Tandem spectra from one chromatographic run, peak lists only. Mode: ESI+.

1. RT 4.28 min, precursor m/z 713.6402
* 558.3637, 100
* 305.1193, 94
* 693.2643, 94
* 395.2259, 88
* 216.9308, 84
* 438.9415, 83
* 431.9113, 81
* 537.2883, 81
* 585.7542, 81
* 623.6757, 78
* 698.9716, 77
* 256.1850, 75
* 402.1358, 75
* 561.2125, 75
* 161.1340, 73
* 439.3085, 73
* 555.1568, 73
* 441.2874, 72
* 639.6705, 70
* 660.4780, 70
* 411.2416, 69
* 597.9105, 69

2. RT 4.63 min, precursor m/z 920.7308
* 789.9949, 100
* 807.4881, 89
* 643.1031, 81
* 359.1534, 79
* 821.7526, 79
* 322.9050, 71
* 623.2041, 70
* 822.9225, 70
* 608.9343, 68
* 779.7244, 68
* 532.9567, 65
* 535.6431, 65
* 750.7363, 60
* 321.9188, 59
* 786.5743, 59
* 877.9371, 59
* 76.0689, 56
* 437.1259, 56
* 795.0582, 56

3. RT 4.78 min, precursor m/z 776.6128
* 581.1250, 100
* 772.5281, 92
* 412.1379, 87
* 660.7897, 87
* 747.9028, 87
* 680.1123, 85
* 385.1665, 82
* 710.1273, 78
* 220.9293, 77
* 671.9938, 72
* 768.3349, 72
* 307.1003, 70
* 520.9601, 70
* 288.9154, 68
* 371.1581, 68
* 606.6818, 68
* 738.0198, 68
* 512.8253, 65
* 581.3227, 65
* 107.9684, 63
* 311.1555, 63
* 525.7723, 63

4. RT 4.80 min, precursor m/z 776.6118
* 422.1558, 100
* 341.1003, 41
* 358.2372, 23
* 215.0473, 21
* 737.1064, 21
* 424.1626, 21
* 147.1194, 20
* 442.3083, 20
* 437.1962, 19
* 300.9206, 19
* 423.1503, 19
* 273.0322, 18
* 247.0217, 18
* 516.3329, 18
* 422.1118, 17
* 156.9454, 17
* 678.4008, 17
* 333.1985, 17
* 263.0853, 16
* 304.9906, 16
* 185.9442, 16
* 355.1853, 16

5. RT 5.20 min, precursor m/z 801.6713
* 313.2803, 100
* 361.1558, 94
* 797.5588, 94
* 215.0800, 90
* 328.2415, 90
* 387.8516, 88
* 101.0026, 86
* 281.9467, 86
* 673.5186, 86
* 168.0581, 84
* 374.7910, 84
* 401.0083, 84
* 759.4325, 84
* 798.5145, 84
* 359.2334, 82
* 400.0245, 82
* 187.0345, 80
* 200.1517, 78
* 384.2270, 76
* 584.2733, 76
* 435.2274, 74
* 601.2501, 74

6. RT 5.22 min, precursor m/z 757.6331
* 724.4084, 100
* 559.3277, 74
* 261.1624, 69
* 205.0821, 61
* 292.1912, 59
* 154.1215, 51
* 168.0983, 46
* 358.1552, 43
* 464.2430, 41
* 134.0997, 40
* 466.2309, 37
* 186.1458, 37
* 464.2891, 37
* 226.9461, 36
* 137.0703, 35
* 188.0568, 35
* 200.1009, 35
* 256.9505, 35
* 558.7930, 35
* 705.8823, 35
* 417.2409, 34
* 722.4383, 34

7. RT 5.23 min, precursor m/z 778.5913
* 776.4403, 100
* 581.3215, 20
* 292.1997, 19
* 668.7184, 16
* 684.9334, 15
* 237.1210, 15
* 170.1230, 14
* 620.8226, 14
* 222.0168, 13
* 625.0593, 13
* 310.1846, 13
* 736.4492, 13
* 226.9442, 12
* 353.2198, 12
* 663.3157, 12
* 486.8369, 12
* 546.7081, 12
* 604.7730, 12
* 328.1980, 11
* 335.1820, 11
* 189.0511, 11
* 549.2917, 11

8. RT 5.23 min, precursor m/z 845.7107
* 819.4792, 100
* 843.4639, 33
* 820.4744, 32
* 821.4795, 31
* 165.0122, 31
* 286.3073, 29
* 665.6292, 29
* 713.6227, 29
* 790.0452, 27
* 756.0466, 26
* 829.5533, 26
* 223.1271, 25
* 185.0746, 25
* 317.0497, 25
* 735.3533, 25
* 394.1513, 23
* 426.8812, 23
* 496.2655, 23
* 707.4587, 23
* 820.5456, 22
* 497.2102, 21
* 510.2115, 21

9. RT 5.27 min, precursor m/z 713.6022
* 442.1326, 100
* 649.3757, 97
* 388.8820, 85
* 663.9141, 83
* 509.8869, 81
* 567.1020, 81
* 220.9353, 80
* 426.7076, 76
* 441.9067, 76
* 495.0505, 75
* 609.0518, 75
* 391.2008, 73
* 437.2429, 71
* 155.1035, 68
* 249.0683, 68
* 373.2275, 68
* 414.2658, 68
* 638.0458, 68
* 184.0712, 66
* 303.1930, 66
* 345.1682, 66
* 365.3079, 66

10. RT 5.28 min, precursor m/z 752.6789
* 205.0786, 100
* 170.1149, 87
* 154.1212, 83
* 724.4139, 81
* 723.4282, 76
* 707.5155, 59
* 546.7907, 58
* 725.4248, 56
* 383.2301, 52
* 671.8342, 48
* 188.0533, 47
* 234.2000, 47
* 638.0508, 45
* 690.8347, 45
* 724.4859, 45
* 204.1207, 44
* 612.8737, 44
* 138.0948, 43
* 292.2332, 43
* 407.2119, 43
* 411.1854, 43
* 464.2464, 43

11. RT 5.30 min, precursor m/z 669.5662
* 271.1580, 100
* 259.1111, 80
* 134.9998, 74
* 531.6757, 74
* 399.2798, 71
* 265.1489, 69
* 215.0970, 66
* 262.1922, 66
* 263.9481, 66
* 213.1141, 63
* 325.2120, 63
* 634.9083, 63
* 194.9294, 61
* 378.2657, 61
* 464.3184, 61
* 541.4990, 61
* 565.1846, 61
* 147.1171, 60
* 186.1100, 60
* 456.2577, 60
* 579.6154, 60
* 536.1359, 59

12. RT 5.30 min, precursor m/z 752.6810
* 559.3383, 100
* 188.0569, 79
* 692.3770, 62
* 136.0910, 54
* 149.1371, 47
* 233.1901, 45
* 277.2212, 45
* 379.1796, 40
* 630.7632, 40
* 709.1313, 40
* 359.2175, 39
* 324.1542, 37
* 498.8038, 37
* 534.2806, 37
* 551.9125, 37
* 147.0798, 36
* 219.0994, 36
* 109.0610, 35
* 226.9540, 35
* 326.1278, 35
* 562.3260, 35
* 735.4709, 35

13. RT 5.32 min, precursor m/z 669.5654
* 429.1531, 100
* 174.0279, 98
* 236.1043, 98
* 582.7961, 95
* 595.2568, 95
* 666.9586, 92
* 550.3146, 90
* 478.8601, 86
* 357.1468, 85
* 602.1615, 85
* 571.1185, 83
* 616.3176, 83
* 229.1538, 80
* 625.9243, 80
* 631.1080, 80
* 428.8398, 78
* 597.8962, 78
* 608.9832, 78
* 624.8544, 76
* 232.0852, 75
* 517.8040, 73
* 548.2391, 73

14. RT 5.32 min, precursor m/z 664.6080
* 298.3373, 100
* 572.1938, 95
* 398.2782, 91
* 388.8429, 89
* 142.9353, 75
* 245.0958, 75
* 290.9759, 75
* 421.9934, 75
* 537.2054, 75
* 588.7540, 75
* 654.2178, 70
* 407.1920, 69
* 243.9319, 67
* 385.1629, 67
* 630.6831, 67
* 359.1534, 66
* 601.9857, 66
* 301.1729, 64
* 502.9100, 64
* 574.3714, 64
* 619.1765, 64
* 648.3773, 64

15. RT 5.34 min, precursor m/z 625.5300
* 618.3248, 100
* 441.8021, 97
* 550.9354, 93
* 587.2867, 91
* 541.3802, 87
* 313.8609, 85
* 126.1327, 81
* 288.9223, 79
* 540.4619, 76
* 521.1057, 75
* 396.2351, 72
* 596.2086, 72
* 516.1160, 71
* 151.0729, 68
* 169.1300, 68
* 245.1424, 68
* 479.9884, 68
* 184.1036, 66
* 243.1120, 66
* 313.2759, 66
* 606.8976, 66
* 610.7964, 66

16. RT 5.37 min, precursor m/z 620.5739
* 603.4048, 100
* 447.1396, 84
* 371.2355, 78
* 210.9034, 72
* 412.9593, 70
* 137.1309, 64
* 544.8622, 64
* 340.2066, 63
* 513.2546, 63
* 220.9298, 61
* 226.9486, 61
* 356.1055, 61
* 455.2810, 61
* 335.2110, 60
* 429.2114, 60
* 523.0982, 60
* 555.0780, 60
* 121.0623, 58
* 458.9231, 58
* 147.0750, 55
* 532.3005, 55
* 277.2182, 54

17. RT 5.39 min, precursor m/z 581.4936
* 230.1097, 100
* 133.0943, 82
* 232.0987, 82
* 142.1275, 80
* 288.1540, 78
* 151.0069, 72
* 512.2310, 71
* 536.7858, 71
* 371.1852, 69
* 510.7592, 69
* 578.4155, 69
* 303.0580, 68
* 561.7550, 66
* 345.0168, 65
* 403.4460, 65
* 465.0862, 65
* 288.9190, 63
* 383.2905, 63
* 513.3441, 63
* 498.1862, 62
* 534.3081, 62
* 543.1906, 62

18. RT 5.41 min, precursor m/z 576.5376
* 394.2535, 100
* 365.1397, 92
* 469.2414, 92
* 560.8500, 83
* 163.0749, 78
* 559.3798, 78
* 560.4824, 77
* 302.1788, 73
* 542.3979, 72
* 399.2599, 70
* 188.0507, 69
* 484.9456, 69
* 495.1572, 69
* 140.9154, 66
* 277.2046, 66
* 316.3303, 66
* 455.1320, 66
* 322.1759, 64
* 165.1629, 61
* 485.2569, 61
* 433.1325, 59
* 450.8288, 59

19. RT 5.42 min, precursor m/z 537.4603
* 160.1353, 100
* 200.0950, 78
* 322.8835, 78
* 494.9314, 78
* 155.0640, 75
* 185.1366, 75
* 267.1619, 75
* 335.1813, 75
* 392.0833, 75
* 287.1055, 73
* 403.1423, 73
* 426.2189, 72
* 421.8914, 68
* 483.7982, 67
* 271.1555, 65
* 409.1380, 65
* 503.8121, 60
* 384.8467, 58
* 535.1309, 47

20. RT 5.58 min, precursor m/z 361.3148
* 359.2155, 100
* 230.0909, 33
* 311.1512, 31
* 330.1100, 30
* 224.9311, 30
* 344.1992, 28
* 342.6614, 26
* 245.1075, 24
* 199.1159, 24
* 293.1380, 24
* 341.2299, 22
* 139.0560, 22
* 325.2109, 22
* 228.1720, 21
* 301.2445, 21
* 204.8799, 20
* 210.1402, 20
* 173.1255, 19
* 244.1212, 19
* 354.6671, 19
* 201.0215, 18
* 242.1256, 18

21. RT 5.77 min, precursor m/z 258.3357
* 179.9650, 100
* 256.2963, 98
* 256.2624, 87
* 187.0532, 71
* 155.0887, 64
* 197.1278, 60
* 215.0825, 58
* 228.1939, 56
* 148.0988, 55
* 153.1297, 54
* 179.0650, 54
* 168.9283, 52
* 172.9036, 49
* 180.9795, 49
* 163.1054, 48
* 242.0893, 45
* 123.0784, 42
* 230.2426, 42
* 189.1630, 38

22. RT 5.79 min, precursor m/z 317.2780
* 315.2200, 100
* 137.0957, 44
* 200.0667, 32
* 219.1076, 32
* 283.2038, 31
* 233.9290, 29
* 168.0808, 29
* 251.1076, 27
* 299.1765, 27
* 149.0550, 26
* 215.0006, 26
* 207.1026, 25
* 221.1335, 25
* 247.7479, 25
* 188.0997, 24
* 239.9666, 24
* 273.1769, 24
* 277.1415, 24
* 60.9047, 24
* 105.0725, 23
* 229.0663, 23
* 123.1291, 22

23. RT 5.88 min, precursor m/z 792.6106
* 550.2732, 100
* 581.3101, 94
* 549.2851, 87
* 582.3141, 61
* 583.3239, 59
* 325.1041, 55
* 380.2845, 53
* 209.1668, 51
* 433.1818, 51
* 730.1048, 49
* 762.4111, 49
* 170.1200, 48
* 365.1290, 48
* 222.1023, 47
* 509.2309, 46
* 790.4384, 46
* 346.0708, 45
* 346.2560, 43
* 493.3604, 43
* 611.4014, 43
* 757.8626, 43
* 217.1301, 42

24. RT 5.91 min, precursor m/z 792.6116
* 581.3134, 100
* 583.3253, 37
* 582.3181, 34
* 313.2725, 32
* 549.2905, 32
* 244.1285, 23
* 550.2913, 22
* 163.0620, 21
* 774.9963, 20
* 197.1223, 18
* 440.0595, 18
* 523.0062, 18
* 291.1760, 16
* 101.0203, 16
* 220.1757, 16
* 257.1541, 16
* 402.2354, 16
* 747.7396, 16
* 754.0435, 16
* 114.0547, 15
* 266.1769, 15
* 372.1786, 15

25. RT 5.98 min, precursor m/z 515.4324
* 185.0404, 100
* 492.7679, 74
* 183.0222, 71
* 464.7895, 68
* 510.3134, 67
* 480.3412, 66
* 512.3564, 66
* 213.1050, 63
* 273.9041, 61
* 300.1718, 61
* 468.0516, 61
* 139.0270, 59
* 274.2137, 59
* 445.2341, 59
* 231.1793, 58
* 304.2158, 58
* 424.7978, 58
* 457.2309, 58
* 493.2628, 58
* 141.0711, 57
* 283.0830, 57
* 458.8664, 57

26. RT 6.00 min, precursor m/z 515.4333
* 150.0792, 100
* 512.3209, 87
* 206.1474, 82
* 173.0057, 80
* 431.2958, 80
* 513.2271, 78
* 367.0447, 77
* 497.3561, 75
* 512.8143, 75
* 441.3468, 73
* 501.2560, 73
* 305.2134, 72
* 185.0406, 70
* 101.1185, 67
* 105.0665, 67
* 259.1176, 67
* 369.1446, 67
* 388.2469, 67
* 447.1013, 65
* 482.3243, 65
* 509.7571, 65
* 170.1124, 62

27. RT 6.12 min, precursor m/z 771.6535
* 154.1218, 100
* 738.4238, 97
* 739.4246, 48
* 497.2894, 46
* 741.3220, 45
* 591.9115, 45
* 170.1227, 43
* 678.5880, 41
* 145.0942, 41
* 186.1697, 41
* 363.1812, 41
* 557.3725, 41
* 636.9257, 41
* 133.0645, 40
* 560.3278, 40
* 188.0522, 39
* 233.1715, 38
* 385.2374, 38
* 768.5563, 38
* 769.5236, 38
* 508.2932, 37
* 205.0826, 37

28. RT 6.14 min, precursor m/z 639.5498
* 591.8849, 100
* 547.8760, 90
* 456.3141, 64
* 455.8169, 58
* 326.2387, 55
* 100.1129, 51
* 194.1131, 49
* 343.2185, 47
* 592.3912, 44
* 184.0957, 40
* 294.1769, 40
* 441.2874, 37
* 387.1842, 36
* 376.2290, 35
* 394.2341, 34
* 592.8934, 33
* 512.8115, 33
* 178.8890, 32
* 355.2451, 32
* 503.3404, 32
* 548.3690, 32
* 459.2881, 30

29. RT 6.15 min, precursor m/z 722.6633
* 515.3174, 100
* 162.0977, 75
* 670.7250, 66
* 277.2373, 63
* 516.2466, 63
* 410.2410, 62
* 578.1302, 62
* 703.3445, 62
* 166.1282, 61
* 542.8075, 61
* 353.6715, 59
* 283.2236, 58
* 644.3239, 58
* 382.1882, 55
* 313.2897, 54
* 612.2821, 54
* 165.0117, 53
* 273.1865, 53
* 133.0827, 51
* 372.8121, 51
* 512.1222, 50
* 719.3095, 50

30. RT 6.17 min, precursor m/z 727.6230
* 586.0903, 100
* 331.1705, 98
* 480.2667, 97
* 725.8530, 90
* 629.4729, 84
* 480.8556, 81
* 622.3881, 81
* 243.1240, 79
* 675.2933, 79
* 487.4763, 78
* 663.9283, 78
* 411.2490, 74
* 577.7470, 74
* 723.5008, 74
* 100.0743, 72
* 161.0958, 72
* 255.1440, 72
* 419.9143, 72
* 90.9725, 71
* 500.7958, 71
* 452.3918, 69
* 534.3529, 69

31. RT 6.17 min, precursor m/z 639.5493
* 455.8158, 100
* 591.8842, 77
* 592.3881, 72
* 154.0566, 67
* 580.2706, 65
* 100.1094, 63
* 388.1791, 58
* 211.1397, 55
* 424.3095, 55
* 448.8186, 54
* 194.1213, 53
* 277.1848, 53
* 104.0732, 52
* 627.3677, 52
* 524.1848, 51
* 548.3824, 51
* 156.1012, 50
* 347.1744, 49
* 229.1563, 48
* 339.8824, 48
* 167.1273, 47
* 294.1818, 47

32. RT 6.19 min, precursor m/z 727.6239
* 371.1546, 100
* 303.0887, 98
* 125.0241, 95
* 562.5798, 91
* 671.3588, 91
* 155.0736, 90
* 706.4351, 90
* 442.7641, 88
* 326.8967, 86
* 525.7717, 85
* 144.1868, 83
* 511.3342, 81
* 629.3234, 81
* 647.8088, 81
* 283.2034, 79
* 300.9790, 79
* 617.1913, 79
* 708.1976, 79
* 273.1535, 78
* 288.9625, 78
* 575.3724, 78
* 483.3639, 76

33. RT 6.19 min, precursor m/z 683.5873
* 597.3189, 100
* 157.1023, 98
* 181.0916, 98
* 226.9603, 96
* 313.2852, 93
* 521.3640, 93
* 598.2560, 93
* 442.9191, 91
* 225.9055, 89
* 577.2834, 89
* 668.3458, 89
* 315.1945, 88
* 495.3643, 86
* 155.0661, 84
* 628.9440, 84
* 646.2902, 82
* 268.0989, 80
* 268.8456, 80
* 481.9124, 79
* 536.7156, 79
* 588.3475, 79
* 681.3652, 79

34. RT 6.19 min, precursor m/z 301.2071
* 162.9780, 100
* 245.0776, 64
* 286.2255, 56
* 267.0312, 52
* 117.0687, 49
* 65.9450, 48
* 162.0470, 47
* 283.1398, 47
* 93.0321, 45
* 145.0987, 44
* 231.2095, 44
* 265.1906, 44
* 257.9558, 43
* 258.2750, 43
* 131.0791, 42
* 240.9847, 42
* 282.1829, 39
* 285.2097, 39
* 220.9382, 38

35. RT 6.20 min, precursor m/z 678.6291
* 247.2028, 100
* 676.3904, 78
* 361.2148, 73
* 161.0984, 71
* 186.1476, 69
* 433.7862, 67
* 265.1678, 64
* 311.0920, 63
* 627.3131, 63
* 587.2764, 62
* 124.1113, 60
* 371.1960, 60
* 227.1395, 58
* 327.1378, 58
* 415.9032, 56
* 555.0388, 56
* 450.8870, 54
* 523.1785, 53
* 186.1168, 51
* 597.3113, 51
* 188.0503, 50
* 469.3654, 49

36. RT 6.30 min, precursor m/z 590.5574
* 573.3968, 100
* 445.0831, 43
* 171.0634, 38
* 133.0842, 37
* 587.3587, 36
* 265.1777, 32
* 403.2337, 32
* 573.2744, 32
* 584.7572, 30
* 210.1191, 29
* 376.2243, 29
* 571.1607, 28
* 406.7098, 28
* 575.3940, 28
* 391.2045, 27
* 293.0636, 26
* 294.2845, 26
* 360.2068, 26
* 416.7725, 26
* 163.1204, 26
* 282.8722, 26
* 283.1601, 26

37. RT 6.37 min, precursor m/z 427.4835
* 324.3241, 100
* 325.3246, 24
* 410.2585, 8
* 62.0513, 7
* 376.6905, 7
* 326.3337, 6
* 344.0735, 6
* 203.7704, 6
* 408.2676, 6
* 353.2665, 6
* 409.2642, 6
* 177.0832, 6
* 322.9108, 6
* 223.1051, 5
* 309.2863, 5
* 129.9694, 5
* 325.1210, 5
* 347.1812, 5
* 350.2135, 5
* 397.2011, 5
* 158.9607, 5
* 254.1369, 5

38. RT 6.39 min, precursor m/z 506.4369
* 488.3080, 100
* 381.1853, 80
* 171.0587, 53
* 421.2203, 50
* 199.1214, 47
* 340.0361, 46
* 342.3997, 45
* 141.0732, 41
* 332.8235, 41
* 458.3370, 41
* 360.2051, 39
* 128.9573, 37
* 221.1151, 37
* 499.2357, 37
* 238.1190, 36
* 304.8924, 36
* 252.9993, 36
* 500.7862, 36
* 318.8329, 35
* 339.2659, 35
* 398.2649, 34
* 442.2819, 34

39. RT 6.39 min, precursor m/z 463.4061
* 377.1863, 100
* 210.0969, 83
* 279.0555, 78
* 135.0085, 74
* 244.9666, 72
* 127.0334, 69
* 372.1199, 68
* 422.7650, 67
* 104.9947, 65
* 199.1018, 65
* 383.1801, 65
* 313.2010, 64
* 219.0822, 62
* 461.0793, 61
* 460.3928, 60
* 156.0661, 58
* 401.1813, 58
* 179.0137, 57
* 204.0831, 57
* 206.9931, 56
* 243.1268, 56
* 188.0445, 53

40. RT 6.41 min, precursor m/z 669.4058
* 582.2462, 100
* 567.2224, 95
* 583.2495, 69
* 553.2442, 52
* 554.2520, 50
* 565.2430, 48
* 568.2323, 43
* 539.2277, 41
* 667.2408, 33
* 533.2076, 32
* 666.3405, 29
* 555.2487, 28
* 509.2023, 23
* 314.2698, 23
* 584.2493, 21
* 540.2411, 21
* 578.6904, 20
* 294.6875, 20
* 521.1508, 19
* 544.8392, 19
* 595.2125, 19
* 664.4163, 19

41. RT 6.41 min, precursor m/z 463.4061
* 219.0944, 100
* 242.9719, 79
* 337.1561, 61
* 461.2758, 59
* 134.0964, 53
* 180.9953, 48
* 244.9671, 40
* 246.9786, 38
* 323.2086, 38
* 355.8118, 38
* 183.0007, 34
* 188.0574, 34
* 206.9957, 32
* 383.2511, 32
* 365.1365, 31
* 138.0900, 30
* 193.1302, 30
* 243.9799, 30
* 256.8988, 29
* 364.2472, 29
* 377.1961, 29
* 239.2395, 28

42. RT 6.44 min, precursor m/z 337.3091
* 177.1230, 100
* 335.2153, 18
* 178.1277, 17
* 166.0959, 16
* 275.1869, 13
* 230.0914, 11
* 259.2967, 11
* 258.2736, 11
* 195.0977, 10
* 254.1631, 10
* 243.1398, 9
* 290.0768, 9
* 335.0355, 9
* 236.1378, 9
* 335.6769, 9
* 141.9685, 9
* 195.1380, 9
* 216.0669, 9
* 226.0612, 9
* 142.1179, 8
* 166.1565, 8
* 240.9139, 8

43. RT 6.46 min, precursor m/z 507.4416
* 464.2234, 100
* 228.1364, 90
* 446.9153, 86
* 307.1175, 85
* 188.0504, 83
* 253.1867, 83
* 434.2134, 83
* 211.0618, 81
* 322.1111, 81
* 381.1773, 81
* 256.2643, 79
* 290.9891, 79
* 329.1747, 78
* 470.7679, 78
* 135.0805, 76
* 289.0709, 76
* 489.2623, 74
* 163.1458, 72
* 390.7833, 72
* 299.1349, 71
* 288.1513, 69
* 347.1413, 69

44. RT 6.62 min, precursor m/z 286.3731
* 268.2964, 100
* 220.9303, 86
* 146.1240, 71
* 211.1021, 65
* 274.0059, 65
* 284.2189, 59
* 101.0102, 58
* 259.0432, 55
* 175.1134, 54
* 198.9504, 47
* 234.2300, 47
* 274.1476, 47
* 197.1356, 45
* 201.1543, 45
* 258.2558, 45
* 96.0856, 42

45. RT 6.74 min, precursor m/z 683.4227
* 582.2471, 100
* 679.9150, 57
* 680.4200, 47
* 683.4326, 41
* 553.2437, 33
* 680.9247, 33
* 554.2540, 32
* 539.2287, 31
* 365.1403, 26
* 186.1082, 25
* 507.1894, 25
* 567.2183, 23
* 681.4028, 23
* 583.2500, 19
* 134.9811, 18
* 410.8499, 17
* 505.8010, 17
* 473.1674, 16
* 551.2200, 16
* 328.2656, 16
* 533.2192, 16
* 263.1401, 16

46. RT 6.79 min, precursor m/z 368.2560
* 366.2945, 100
* 284.1725, 59
* 117.0731, 53
* 278.9896, 40
* 210.9723, 38
* 324.3401, 35
* 259.1588, 34
* 211.0648, 34
* 215.8709, 34
* 300.1235, 33
* 229.1130, 32
* 314.9722, 32
* 328.1935, 30
* 366.2051, 30
* 219.1050, 28
* 245.9623, 28
* 242.1106, 28
* 290.9178, 28
* 325.1757, 28
* 341.1791, 28
* 326.8537, 27
* 329.1928, 27

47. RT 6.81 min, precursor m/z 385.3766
* 154.0098, 100
* 185.1633, 100
* 316.1633, 96
* 173.1676, 91
* 325.1504, 91
* 342.0984, 91
* 137.0908, 89
* 221.1273, 83
* 188.0530, 81
* 294.1371, 81
* 123.0759, 80
* 222.1257, 80
* 383.3639, 80
* 121.0597, 76
* 213.0846, 76
* 383.2275, 76
* 128.0011, 74
* 175.1083, 74
* 201.0444, 74
* 265.0479, 74
* 284.1017, 74
* 173.0472, 72

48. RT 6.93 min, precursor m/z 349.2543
* 218.1251, 100
* 259.1270, 92
* 301.2068, 88
* 123.0388, 86
* 297.1977, 85
* 143.0854, 83
* 345.6978, 78
* 266.3042, 68
* 275.0985, 64
* 262.2281, 62
* 193.0837, 60
* 156.9857, 59
* 248.8930, 58
* 282.9081, 58
* 302.8923, 58
* 321.6586, 58
* 121.0974, 56
* 138.9664, 55
* 197.0191, 55
* 208.1009, 55
* 214.2431, 55
* 280.1218, 55

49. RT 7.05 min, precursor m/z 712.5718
* 303.2023, 100
* 386.2379, 58
* 232.1732, 45
* 369.1581, 45
* 704.5550, 45
* 195.0156, 42
* 536.3481, 41
* 679.4387, 40
* 201.0787, 39
* 236.1350, 38
* 176.1115, 38
* 187.1050, 38
* 304.2175, 38
* 397.0720, 38
* 548.8593, 38
* 691.9503, 38
* 369.9518, 37
* 442.2586, 36
* 368.0172, 34
* 442.8991, 34
* 207.1830, 33
* 625.1731, 33

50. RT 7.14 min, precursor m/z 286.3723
* 284.3314, 100
* 284.2914, 49
* 210.0864, 28
* 235.8540, 27
* 133.0991, 26
* 189.1249, 25
* 195.0158, 25
* 269.2218, 25
* 283.9550, 25
* 194.0943, 23
* 241.0812, 23
* 190.9795, 22
* 268.2947, 21
* 144.1132, 21
* 153.1299, 21
* 222.9072, 21
* 250.0402, 21
* 220.9298, 19
* 167.1459, 19
* 124.9978, 18
* 170.7963, 18
* 240.1428, 18

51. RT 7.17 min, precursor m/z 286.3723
* 284.3312, 100
* 284.2905, 41
* 163.1587, 28
* 102.0953, 27
* 107.0853, 27
* 269.1006, 27
* 120.0155, 24
* 253.1619, 24
* 220.9298, 23
* 149.9767, 22
* 219.1995, 21
* 137.1330, 21
* 167.9983, 21
* 266.9926, 21
* 145.0126, 20
* 229.1145, 19
* 221.0359, 18
* 152.9425, 18
* 233.2204, 18

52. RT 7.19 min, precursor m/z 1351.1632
* 684.9266, 100
* 380.2610, 96
* 366.2324, 82
* 874.5720, 82
* 1275.4556, 81
* 1288.8877, 79
* 1290.6029, 77
* 1291.7686, 77
* 463.2077, 74
* 1327.1619, 74
* 1075.3903, 72
* 1092.1853, 72
* 104.1118, 70
* 484.2351, 70
* 1165.0708, 70
* 1319.1051, 68
* 1319.8715, 68
* 1298.2209, 67
* 720.2491, 65
* 1348.9198, 65
* 1349.5996, 65
* 207.1425, 61

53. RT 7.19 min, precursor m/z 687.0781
* 683.9139, 100
* 684.4206, 72
* 685.4222, 38
* 668.9019, 35
* 667.9035, 30
* 684.5095, 30
* 684.9193, 30
* 668.4059, 28
* 672.9378, 26
* 651.8879, 23
* 652.8867, 20
* 362.9303, 20
* 652.3942, 18
* 600.3796, 17
* 133.0964, 17
* 677.8147, 16
* 381.2706, 15
* 183.1865, 14
* 487.7887, 14
* 332.1892, 14
* 676.3855, 14
* 683.4278, 14

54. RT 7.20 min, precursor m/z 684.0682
* 668.4043, 100
* 667.9007, 70
* 668.9067, 59
* 651.8869, 43
* 670.9151, 41
* 168.1011, 37
* 671.4054, 33
* 659.9126, 27
* 155.0860, 24
* 251.1452, 22
* 594.2368, 22
* 630.4423, 22
* 676.4373, 22
* 571.8552, 21
* 585.8596, 21
* 245.1515, 20
* 664.3955, 20
* 375.2560, 20
* 666.5157, 20
* 90.0203, 19
* 558.7631, 19
* 660.4159, 19

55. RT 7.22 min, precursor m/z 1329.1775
* 283.1994, 100
* 342.2386, 73
* 168.0997, 71
* 197.1266, 54
* 142.0860, 54
* 366.2355, 49
* 619.4114, 46
* 398.2645, 46
* 310.2108, 42
* 393.2480, 38
* 648.3996, 31
* 759.5022, 30
* 227.1738, 29
* 732.4970, 29
* 707.4622, 29
* 367.2386, 28
* 229.1537, 27
* 646.4172, 26
* 1297.8480, 24
* 1296.8507, 24
* 423.2910, 24
* 533.3344, 24

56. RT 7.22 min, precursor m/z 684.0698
* 667.9002, 100
* 668.4060, 74
* 651.8864, 65
* 654.4092, 29
* 668.8979, 28
* 669.4037, 26
* 670.8987, 23
* 168.1011, 21
* 652.3919, 21
* 671.4105, 20
* 671.9075, 18
* 251.1378, 18
* 472.2804, 17
* 670.3969, 16
* 652.8937, 16
* 389.2467, 14
* 673.4203, 14
* 540.3041, 13
* 610.3534, 13
* 619.1262, 13
* 676.4343, 13
* 680.4857, 13

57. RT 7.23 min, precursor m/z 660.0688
* 142.0841, 100
* 649.4370, 100
* 648.9305, 84
* 310.2144, 55
* 342.2356, 51
* 283.1996, 50
* 235.1306, 49
* 494.3226, 47
* 495.3227, 47
* 168.1030, 43
* 479.3054, 42
* 114.0900, 42
* 169.1312, 40
* 658.3899, 38
* 608.9039, 38
* 227.1725, 36
* 153.1024, 35
* 183.1443, 35
* 658.3789, 35
* 143.0874, 35
* 646.4220, 35
* 506.3298, 34

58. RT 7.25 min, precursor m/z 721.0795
* 686.9240, 100
* 687.4304, 74
* 687.9249, 49
* 688.4282, 45
* 717.9188, 32
* 668.3934, 17
* 718.4131, 16
* 689.4241, 15
* 667.9016, 14
* 688.4839, 12
* 698.3934, 10
* 547.3218, 10
* 613.3226, 10
* 694.9102, 10
* 668.9235, 9
* 301.0970, 9
* 717.8651, 9
* 719.4250, 9
* 429.2398, 9
* 645.8969, 9
* 670.9323, 9
* 688.2907, 9

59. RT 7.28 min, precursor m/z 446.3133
* 340.1432, 100
* 443.3335, 54
* 341.1525, 41
* 443.2967, 38
* 161.1140, 35
* 196.1261, 35
* 370.2314, 35
* 365.9362, 32
* 366.2408, 32
* 128.0667, 31
* 293.1391, 31
* 304.0222, 31
* 349.1806, 31
* 272.9898, 29
* 284.1997, 29
* 253.0986, 29
* 320.1575, 29
* 323.1913, 29
* 390.1628, 29
* 157.9570, 28
* 107.9686, 27
* 297.2043, 27

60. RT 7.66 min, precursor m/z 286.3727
* 267.1661, 100
* 268.1637, 75
* 177.1211, 54
* 157.0778, 53
* 253.1885, 53
* 229.2130, 49
* 275.1955, 47
* 185.1096, 44
* 148.0383, 42
* 217.1157, 41
* 248.1900, 40

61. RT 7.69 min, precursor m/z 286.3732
* 267.1601, 100
* 257.1992, 28
* 209.1211, 27
* 174.0517, 25
* 284.3205, 24
* 207.1774, 24
* 212.2030, 24
* 155.1037, 22
* 268.1688, 22
* 111.1115, 21
* 197.0832, 20
* 211.2011, 19
* 177.0046, 19
* 179.1424, 19
* 240.8803, 19
* 187.0860, 18
* 161.1317, 17

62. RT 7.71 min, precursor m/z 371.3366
* 309.2204, 100
* 342.1896, 45
* 369.2641, 36
* 253.0889, 35
* 145.1014, 34
* 162.1106, 34
* 234.9438, 33
* 277.2211, 32
* 232.1368, 31
* 249.1124, 30
* 206.0987, 29
* 331.1512, 28
* 311.2856, 28
* 213.0356, 26
* 242.2813, 26
* 350.2261, 26
* 356.2027, 26
* 363.7161, 26
* 279.2260, 26
* 323.7351, 26
* 146.9791, 25
* 282.1199, 25

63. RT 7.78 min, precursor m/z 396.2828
* 140.9202, 100
* 374.2128, 81
* 151.0951, 79
* 369.2211, 75
* 243.1650, 74
* 211.1085, 72
* 279.0467, 70
* 285.1364, 70
* 285.1700, 70
* 280.9314, 68
* 394.2142, 68
* 247.0814, 66
* 335.1489, 66
* 385.7805, 66

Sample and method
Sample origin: Cyanobacteria
Instrument: maXis
Preparation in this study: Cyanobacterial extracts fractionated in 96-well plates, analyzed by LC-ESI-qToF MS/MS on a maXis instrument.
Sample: method: LC-ESI-qToF MS/MS, maXis
Project: Cyanobacteria
Repository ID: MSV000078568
